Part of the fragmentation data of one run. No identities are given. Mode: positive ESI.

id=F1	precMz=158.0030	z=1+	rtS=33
"m/z","intensidad [%]"
"78.997","11"
"97.008","43"
"106.992","48"
"125.003","100"

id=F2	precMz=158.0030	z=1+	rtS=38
"m/z","intensidad [%]"
"78.997","8"
"97.008","40"
"106.992","47"
"111.969","4"
"125.003","100"
"148.019","4"

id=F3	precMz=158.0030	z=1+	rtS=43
"m/z","intensidad [%]"
"78.997","10"
"97.008","41"
"106.992","45"
"125.003","100"

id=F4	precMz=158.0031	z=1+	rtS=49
"m/z","intensidad [%]"
"78.997","8"
"97.008","39"
"106.992","48"
"125.003","100"

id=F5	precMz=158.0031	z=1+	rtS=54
"m/z","intensidad [%]"
"78.997","9"
"97.008","42"
"106.992","50"
"125.003","100"

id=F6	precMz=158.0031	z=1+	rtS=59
"m/z","intensidad [%]"
"78.997","9"
"97.008","43"
"106.992","47"
"125.003","100"
"148.019","4"

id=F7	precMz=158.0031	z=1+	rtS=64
"m/z","intensidad [%]"
"78.997","9"
"97.008","41"
"106.992","47"
"125.003","100"

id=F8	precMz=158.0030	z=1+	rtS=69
"m/z","intensidad [%]"
"78.997","10"
"97.008","41"
"106.992","50"
"125.003","100"

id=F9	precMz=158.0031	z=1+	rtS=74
"m/z","intensidad [%]"
"78.997","9"
"97.008","39"
"106.992","47"
"125.003","100"

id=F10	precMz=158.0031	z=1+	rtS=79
"m/z","intensidad [%]"
"78.997","9"
"97.008","40"
"106.992","47"
"125.003","100"

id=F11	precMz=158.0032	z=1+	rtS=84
"m/z","intensidad [%]"
"78.997","10"
"97.008","40"
"106.992","51"
"125.003","100"

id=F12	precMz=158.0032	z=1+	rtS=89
"m/z","intensidad [%]"
"78.997","11"
"97.008","41"
"106.992","48"
"125.003","100"
"148.018","4"

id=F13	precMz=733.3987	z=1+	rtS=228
"m/z","intensidad [%]"
"86.096","3"
"107.060","3"
"120.082","3"
"166.964","3"
"183.797","3"
"236.903","3"
"273.120","11"
"303.836","3"
"455.275","11"
"483.261","6"
"583.531","3"
"659.144","3"
"733.400","100"

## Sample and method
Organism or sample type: Bacillus subtilis
Acquired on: Q Exactive
Strain: ALBA01
Treatment: post-ST (after coculture with Setophoma terrestris)
Data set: Bacillus-Fungus interaction IV
